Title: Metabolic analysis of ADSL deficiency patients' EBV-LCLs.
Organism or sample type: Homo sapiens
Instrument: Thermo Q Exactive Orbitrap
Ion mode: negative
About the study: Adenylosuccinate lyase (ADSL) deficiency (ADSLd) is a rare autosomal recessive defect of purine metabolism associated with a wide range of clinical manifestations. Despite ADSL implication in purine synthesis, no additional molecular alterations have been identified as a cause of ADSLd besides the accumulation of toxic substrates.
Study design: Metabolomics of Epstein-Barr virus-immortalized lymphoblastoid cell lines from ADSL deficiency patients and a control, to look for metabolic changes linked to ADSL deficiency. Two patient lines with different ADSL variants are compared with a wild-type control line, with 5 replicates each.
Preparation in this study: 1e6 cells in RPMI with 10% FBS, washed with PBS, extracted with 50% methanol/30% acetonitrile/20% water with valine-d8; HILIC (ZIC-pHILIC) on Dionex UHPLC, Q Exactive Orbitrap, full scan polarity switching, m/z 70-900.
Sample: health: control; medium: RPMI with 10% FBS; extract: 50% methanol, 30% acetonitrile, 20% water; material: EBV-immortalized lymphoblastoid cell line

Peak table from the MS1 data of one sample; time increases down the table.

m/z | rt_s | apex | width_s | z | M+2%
89.044 | 661 | 9.3e4 | 5 | - | -
205.961 | 661 | 8.3e4 | 9 | - | -
343.118 | 661 | 7.5e4 | 8 | - | -
219.051 | 661 | 6.1e4 | 10 | - | -
190.016 | 661 | 5.8e4 | 15 | - | -
191.020 | 662 | 5.4e5 | 9 | - | -
160.061 | 662 | 1.9e5 | 11 | - | -
216.012 | 662 | 1.3e5 | 13 | - | -
284.268 | 662 | 9.6e4 | 69 | - | -
625.137 | 662 | 8.6e4 | 6 | - | -
492.098 | 662 | 7.6e4 | 8 | - | -
298.047 | 662 | 6.6e4 | 13 | - | -
149.061 | 662 | 6.4e4 | 16 | - | -
269.212 | 662 | 5.6e4 | 45 | - | -
315.097 | 664 | 6.2e5 | 9 | 1 | -
125.900 | 664 | 3.0e5 | 9 | - | -
95.962 | 664 | 2.9e5 | 5 | - | -
382.551 | 664 | 2.0e5 | 14 | 2 | -
189.040 | 664 | 1.7e5 | 29 | - | -
131.083 | 664 | 1.5e5 | 14 | - | -
156.030 | 664 | 9.3e4 | 6 | - | -
448.135 | 664 | 9.1e4 | 5 | - | -
169.066 | 664 | 9.1e4 | 42 | - | -
470.116 | 664 | 8.5e4 | 6 | - | -
337.079 | 665 | 4.5e5 | 10 | 1 | -
132.016 | 665 | 2.4e5 | 7 | - | -
132.047 | 665 | 2.2e5 | 12 | - | -
132.018 | 665 | 1.1e5 | 5 | - | -
203.834 | 665 | 1.0e5 | 49 | - | -
98.025 | 666 | 5.8e5 | 16 | - | -
359.061 | 666 | 1.2e5 | 10 | - | -
131.071 | 666 | 1.1e5 | 87 | - | -
166.023 | 666 | 1.1e5 | 74 | - | -
132.050 | 666 | 9.5e4 | 7 | - | -
174.048 | 666 | 8.6e4 | 10 | - | -
93.019 | 666 | 8.5e4 | 74 | - | -
173.009 | 666 | 7.6e4 | 11 | - | -
92.996 | 666 | 6.4e4 | 10 | - | -
218.035 | 666 | 5.8e4 | 10 | - | -
261.098 | 666 | 5.4e4 | 11 | - | -
